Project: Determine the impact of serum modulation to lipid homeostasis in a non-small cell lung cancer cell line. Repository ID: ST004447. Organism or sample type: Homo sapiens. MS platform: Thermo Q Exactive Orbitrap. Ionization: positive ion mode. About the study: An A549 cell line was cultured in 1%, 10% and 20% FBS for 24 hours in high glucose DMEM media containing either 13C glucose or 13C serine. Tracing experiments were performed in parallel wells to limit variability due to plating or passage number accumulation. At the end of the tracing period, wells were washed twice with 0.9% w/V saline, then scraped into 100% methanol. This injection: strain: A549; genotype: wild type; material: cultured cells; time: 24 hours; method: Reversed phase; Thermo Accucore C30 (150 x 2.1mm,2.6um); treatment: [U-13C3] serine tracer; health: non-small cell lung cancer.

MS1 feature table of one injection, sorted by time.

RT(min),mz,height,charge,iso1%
19.16,1114.353,1.4e5,-,-
19.16,269.189,9.2e4,-,-
19.17,678.544,2.3e5,1,39
19.17,804.588,2.3e5,-,-
19.17,392.292,2.3e5,-,-
19.17,670.561,2.1e5,1,48
19.17,639.495,1.6e5,-,-
19.17,785.564,1.6e5,-,-
19.17,567.499,1.4e5,-,-
19.17,715.591,1.3e5,-,-
19.17,813.673,1.2e5,-,-
19.17,1336.079,1.0e5,-,-
19.17,578.660,8.8e4,-,-
19.17,241.101,8.6e4,-,-
19.17,588.353,8.4e4,-,-
19.18,801.648,3.2e5,1,74
19.18,576.506,2.3e5,-,-
19.18,524.540,1.7e5,-,-
19.18,940.679,1.5e5,-,-
19.18,287.079,1.2e5,-,-
19.18,287.200,1.0e5,-,-
19.18,707.569,1.0e5,-,-
19.18,283.121,9.3e4,-,-
19.19,1375.376,1.3e5,-,-
19.19,329.210,9.7e4,-,-
19.19,604.348,8.8e4,-,-
19.20,785.623,3.3e5,-,-
19.20,631.470,2.4e5,-,-
19.20,731.580,2.3e5,-,-
19.20,643.529,1.5e5,-,-
19.20,563.540,1.1e5,-,-
19.20,538.145,1.1e5,-,-
19.20,439.414,1.0e5,-,-
19.20,575.502,5.0e5,-,-
19.20,478.481,1.2e5,-,-
19.20,465.216,1.0e5,-,-
19.21,775.629,4.9e5,-,-
19.21,665.511,4.1e5,1,42
19.21,784.560,2.9e5,-,-
19.21,1374.379,2.4e5,-,-
19.21,734.603,1.7e5,-,-
19.21,750.733,1.2e5,-,-
19.21,334.186,1.0e5,-,-
19.22,886.629,1.6e5,-,-
19.22,867.658,1.4e5,-,-
19.22,461.446,1.3e5,-,-
19.23,686.571,3.8e5,1,52
19.23,600.520,3.4e5,-,-
19.23,818.224,2.9e5,1,73
19.23,1130.293,2.6e5,1,101
19.23,818.566,2.1e5,-,-
19.23,333.299,1.3e5,-,-
19.23,708.510,1.2e5,-,-
19.23,326.129,1.2e5,-,-
19.23,533.540,1.0e5,-,-
19.23,550.538,8.7e4,-,-
19.24,456.441,1.2e5,-,-
19.25,396.295,2.7e5,-,-
19.25,348.201,1.5e5,-,-
19.25,912.645,1.4e5,-,-
19.25,655.566,1.1e5,-,-
19.25,690.543,9.6e4,-,-
19.26,792.549,5.2e5,1,44
19.26,629.550,4.2e5,1,55
19.26,598.603,2.5e5,-,-
19.26,844.619,1.7e5,-,-
19.26,380.241,1.5e5,-,-
19.26,551.631,1.2e5,-,-
19.26,819.570,1.0e5,-,-
19.27,767.632,1.9e5,-,-
19.27,601.522,1.6e5,-,-
19.27,580.594,1.4e5,-,-
19.27,848.612,1.3e5,-,-
19.27,809.641,1.2e5,-,-
19.27,241.101,1.1e5,-,-
19.28,816.688,4.1e5,1,58
19.28,793.702,1.7e5,-,-
19.28,842.539,1.3e5,-,-
19.28,679.430,1.2e5,-,-
19.28,790.092,1.0e5,-,-
19.28,614.178,1.0e5,-,-
19.28,300.061,9.1e4,-,-
19.29,776.558,6.4e5,1,45
19.29,566.551,3.7e5,-,-
19.29,848.651,3.1e5,-,-
19.29,551.550,3.0e5,1,48
19.29,630.331,2.4e5,-,-
19.29,548.540,2.1e5,-,-
19.29,535.502,1.7e5,-,-
19.29,1377.088,1.2e5,-,-
19.29,369.428,9.1e4,-,-
19.29,556.297,8.8e4,-,-
19.30,863.634,3.9e5,-,-
19.30,851.250,1.5e5,-,-
19.30,804.488,1.3e5,-,-
19.30,357.066,1.1e5,-,-
19.30,443.340,1.1e5,-,-
19.31,852.647,6.1e5,1,53
19.31,846.636,3.5e5,1,49
19.31,818.641,3.3e5,-,-
19.31,613.555,2.7e5,1,52
19.31,623.310,2.3e5,-,-
19.31,738.541,1.3e5,-,-
19.31,852.568,1.1e5,-,-
19.31,268.263,8.9e4,-,-
19.32,735.608,5.6e5,-,-
19.32,807.634,4.0e5,1,44
19.32,587.273,2.3e5,-,-
19.32,824.106,1.9e5,-,-
19.32,567.553,1.7e5,-,-
19.32,609.592,1.4e5,-,-
19.33,780.591,6.6e5,-,-
19.33,813.116,2.8e5,-,-
19.33,384.295,2.6e5,-,-
19.33,798.090,2.3e5,-,-
19.33,768.634,1.4e5,-,-
19.33,367.268,1.3e5,-,-
19.33,337.273,1.2e5,-,-
19.33,497.259,9.8e4,-,-
19.34,800.555,4.7e5,1,44
19.34,868.557,3.6e5,1,70
19.34,895.575,2.6e5,1,47
19.34,852.587,2.1e5,1,75
19.34,712.339,1.9e5,-,-
19.34,801.111,1.6e5,-,-
19.34,1194.414,1.5e5,-,-
19.34,788.383,9.3e4,-,-
19.35,811.098,5.7e5,1,20
19.35,878.584,5.4e5,1,56
19.35,636.555,4.9e5,1,45
19.35,787.103,3.1e5,-,-
19.35,1193.913,2.2e5,-,-
19.35,525.274,2.1e5,-,-
19.35,703.573,1.9e5,-,-
19.36,916.678,4.1e5,1,77
19.36,1204.400,1.6e5,2,103
19.36,736.611,1.6e5,-,-
19.36,730.532,1.5e5,-,-
19.36,512.379,1.2e5,-,-
19.37,632.569,1.6e5,-,-
19.37,200.309,1.4e5,-,-
19.37,781.620,1.3e5,-,-
19.37,729.606,9.9e4,-,-
19.37,408.222,8.6e4,-,-
19.38,799.605,7.1e5,2,111
19.38,794.565,3.5e5,1,50
19.38,835.657,3.4e5,-,-
19.38,440.321,3.0e5,-,-
19.38,1094.868,1.3e5,-,-
19.38,484.347,1.0e5,-,-
19.39,784.621,5.2e5,1,40
19.39,200.951,2.9e5,-,-
19.39,579.534,1.7e5,-,-
19.39,763.415,1.2e5,-,-
19.39,829.576,1.0e5,-,-
19.40,804.588,7.3e5,1,59
19.40,631.565,3.1e5,-,-
19.40,1026.714,2.4e5,1,51
19.40,728.602,1.7e5,-,-
19.40,848.629,1.6e5,-,-
19.40,851.250,1.3e5,-,-
19.40,556.297,1.2e5,-,-
19.40,1314.315,1.1e5,-,-
19.40,756.633,1.4e5,-,-
19.40,836.658,1.4e5,-,-
19.40,852.249,1.2e5,-,-
19.40,716.200,1.1e5,-,-
19.40,496.275,1.1e5,-,-
19.40,319.284,1.0e5,-,-
19.41,712.587,3.7e5,-,-
19.41,784.528,2.2e5,-,-
19.41,878.662,1.7e5,-,-
19.41,730.574,1.4e5,-,-
19.41,360.362,9.7e4,-,-
19.41,588.352,9.5e4,-,-
19.42,660.556,2.2e5,1,48
19.42,691.526,2.2e5,-,-
19.42,613.555,1.7e5,-,-
19.42,563.515,1.3e5,-,-
19.42,689.197,1.3e5,-,-
19.42,700.573,1.2e5,-,-
19.42,537.394,1.1e5,-,-
19.42,604.348,1.1e5,-,-
19.43,419.315,1.2e5,-,-
19.44,790.532,6.3e5,1,56
19.44,713.590,2.0e5,-,-
19.44,372.318,1.3e5,-,-
19.44,908.235,1.3e5,-,-
19.44,816.214,1.1e5,-,-
19.44,268.978,1.1e5,-,-
19.44,983.276,1.1e5,-,-
19.44,269.069,1.0e5,-,-
19.44,322.186,9.9e4,-,-
19.44,799.181,9.2e4,-,-
19.44,538.163,9.2e4,-,-
19.45,822.600,5.7e5,1,73
19.45,806.568,1.2e5,-,-
19.45,450.233,1.0e5,-,-
19.45,924.268,1.0e5,-,-
19.46,776.557,5.5e5,-,-
19.46,817.211,1.4e5,-,-
19.46,415.036,1.2e5,-,-
19.46,848.614,9.3e4,-,-
19.47,343.295,1.8e5,-,-
19.47,503.107,1.5e5,-,-
19.47,893.776,1.4e5,-,-
19.47,1378.327,9.3e4,-,-
19.47,848.514,9.3e4,-,-
19.48,888.442,1.6e5,-,-
19.48,465.216,1.0e5,-,-
19.48,318.191,9.8e4,-,-
19.48,607.391,9.4e4,-,-
19.49,842.653,5.9e5,-,-
19.49,977.314,3.5e5,1,39
19.49,586.307,3.4e5,-,-
19.49,684.577,1.8e5,-,-
19.49,960.288,1.7e5,-,-
19.49,738.540,1.7e5,1,53
19.49,371.326,1.6e5,-,-
19.49,792.589,1.2e5,-,-
19.49,756.552,1.1e5,-,-
19.49,1036.262,1.0e5,-,-
19.49,424.363,9.8e4,-,-
19.50,798.539,1.7e5,-,-
19.50,641.511,1.7e5,1,52
19.50,860.614,1.5e5,-,-
19.50,519.489,1.4e5,-,-
19.50,645.274,1.1e5,-,-
19.50,588.317,1.0e5,-,-
19.50,870.555,9.6e4,-,-
19.50,292.133,9.5e4,-,-
19.51,1188.370,1.7e5,1,114
19.51,738.734,1.6e5,-,-
19.52,808.639,1.6e5,-,-
19.52,818.566,1.4e5,-,-
19.52,839.689,1.4e5,-,-
19.52,250.038,9.0e4,-,-
19.53,572.524,3.7e5,1,48
19.53,577.480,1.8e5,1,46
19.53,838.685,1.5e5,-,-
19.53,537.489,1.5e5,-,-
19.53,385.273,1.0e5,-,-
19.53,299.258,1.0e5,-,-
19.54,642.546,1.7e5,-,-
19.55,563.504,1.8e5,-,-
19.55,565.539,1.2e5,-,-
19.55,848.629,1.1e5,-,-
19.55,557.409,8.7e4,-,-
19.56,837.683,2.7e5,-,-
19.57,624.502,5.4e5,1,37
19.57,624.556,4.9e5,1,44
19.57,602.566,2.9e5,-,-
19.57,1205.313,2.6e5,1,106
19.57,631.602,1.7e5,-,-
19.57,586.545,1.3e5,-,-
19.57,685.436,1.2e5,-,-
19.57,325.273,1.1e5,-,-
19.57,413.121,1.1e5,-,-
19.57,334.186,9.2e4,-,-
19.58,629.512,1.9e5,1,45
19.58,1194.064,1.3e5,1,86
19.58,589.519,8.8e4,-,-
19.59,843.656,1.5e5,-,-
19.59,497.259,8.6e4,-,-
19.60,1204.312,2.0e5,-,-
19.60,756.591,1.6e5,-,-
19.60,607.521,1.4e5,-,-
19.60,563.516,1.0e5,-,-
19.60,708.511,1.0e5,-,-
19.61,772.275,4.9e5,1,70
19.61,908.650,1.6e5,-,-
19.61,541.291,9.2e4,-,-
19.61,394.197,8.8e4,-,-
19.62,714.589,2.3e5,1,46
19.63,892.244,1.5e5,-,-
19.63,833.701,1.2e5,-,-
19.64,719.544,1.4e5,-,-
19.65,552.572,8.7e4,-,-
19.65,537.395,1.3e5,-,-
19.66,802.573,2.6e5,1,46
19.66,824.555,9.1e4,-,-
19.67,767.940,1.6e5,2,74
19.67,300.061,8.9e4,-,-
19.68,761.654,4.9e5,-,-
19.68,763.660,2.6e5,1,40
19.68,500.468,1.1e5,-,-
19.68,483.441,1.0e5,-,-
19.68,666.688,8.8e4,-,-
19.68,790.679,8.6e4,-,-
19.69,587.549,6.2e5,1,36
19.69,610.626,1.5e5,-,-
19.69,768.944,1.4e5,-,-
19.69,798.540,1.1e5,-,-
19.69,734.739,1.1e5,-,-
19.69,888.646,1.0e5,-,-
19.70,830.684,4.2e5,-,-
19.70,662.573,4.0e5,1,40
19.70,831.688,3.7e5,1,38
19.70,821.652,2.9e5,-,-
19.70,505.423,1.3e5,-,-
19.70,310.310,1.2e5,-,-
19.70,641.512,8.6e4,-,-
19.71,649.517,4.9e5,1,48
19.71,627.534,3.1e5,1,37
19.71,762.657,2.3e5,-,-
19.71,667.528,1.5e5,1,53
19.71,282.279,1.1e5,-,-
19.71,689.591,9.5e4,-,-
19.71,1287.829,9.1e4,-,-
19.72,1265.845,1.6e5,1,75
19.72,1282.873,1.3e5,1,65
19.72,329.157,1.1e5,-,-
19.73,846.637,3.4e5,1,51
19.73,393.297,9.1e4,-,-
19.75,618.546,4.2e5,1,37
19.75,804.591,1.8e5,1,49
19.75,691.528,1.4e5,-,-
19.75,271.115,9.0e4,-,-
19.76,361.274,2.8e5,1,29
19.76,623.501,2.5e5,1,51
19.76,552.516,1.3e5,-,-
19.77,686.572,3.0e5,1,42
19.77,694.708,2.7e5,1,44
19.77,550.539,1.8e5,-,-
19.78,699.663,9.1e4,-,-
19.79,798.602,6.5e5,1,55
19.79,783.610,1.4e5,-,-
19.79,477.465,9.4e4,-,-
19.79,318.191,9.3e4,-,-
19.80,480.514,4.2e5,1,31
19.80,810.637,1.2e5,-,-
19.80,850.631,1.1e5,1,58
19.81,506.530,5.2e5,1,35
19.81,549.536,5.0e5,-,-
19.81,493.460,1.3e5,-,-
19.81,333.300,8.5e4,-,-
19.82,756.591,5.6e5,1,50
19.82,825.684,3.1e5,-,-
19.82,1262.390,1.2e5,1,93
19.82,778.572,1.0e5,-,-
19.82,1036.261,9.6e4,-,-
19.82,449.433,9.6e4,-,-
19.83,773.652,7.6e5,1,53
19.83,475.462,1.8e5,1,41
19.83,726.542,1.5e5,1,42
19.83,825.619,1.3e5,-,-
19.83,590.559,1.2e5,-,-
19.83,541.291,8.8e4,-,-
19.84,957.270,1.3e5,1,89
19.84,948.287,1.2e5,1,61
19.85,794.604,5.6e5,1,48
19.85,774.539,4.8e5,1,43
19.85,808.666,1.3e5,-,-
19.86,826.678,4.8e5,1,57
19.86,664.697,3.5e5,1,47
19.86,589.555,3.0e5,-,-
19.86,806.606,2.9e5,1,58
19.86,647.670,1.5e5,-,-
19.86,359.028,1.0e5,-,-
19.87,1278.332,1.7e5,1,123
19.87,743.624,9.5e4,-,-
19.87,792.780,9.1e4,-,-
19.88,683.635,1.7e5,-,-
19.88,758.607,1.3e5,-,-
19.89,676.532,4.6e5,1,43
19.89,332.321,3.8e5,1,22
19.89,654.597,3.0e5,-,-
19.89,659.552,1.1e5,-,-
19.89,591.564,1.0e5,-,-
19.89,549.486,9.8e4,-,-
19.90,620.566,4.4e5,1,44
19.90,1280.331,2.2e5,1,76
19.90,742.619,2.1e5,-,-
19.90,527.504,1.9e5,-,-
19.91,368.321,3.7e5,1,31
19.91,1229.063,1.9e5,1,95
19.91,688.587,1.9e5,1,62
19.91,802.573,1.8e5,1,49
19.91,509.492,9.3e4,-,-
19.91,650.571,8.8e4,-,-
19.92,607.470,5.2e5,1,40
19.92,640.588,3.5e5,1,49
19.92,1160.002,2.7e5,1,93
19.92,1255.080,2.4e5,1,80
19.92,569.513,2.2e5,1,43
19.92,1155.045,1.5e5,-,-
19.92,1250.124,1.3e5,1,74
19.92,676.473,8.9e4,-,-
19.93,1181.061,3.8e5,1,90
19.93,1207.077,3.6e5,1,80
19.94,595.530,3.9e5,1,39
19.94,706.574,3.4e5,1,47
19.94,1238.048,3.2e5,1,86
19.94,659.501,3.2e5,-,-
19.94,698.593,2.6e5,-,-
19.94,666.602,1.7e5,-,-
19.94,1233.093,1.3e5,1,99
19.94,621.545,1.3e5,-,-
19.95,802.667,7.2e5,-,-
19.95,782.650,2.4e5,1,68
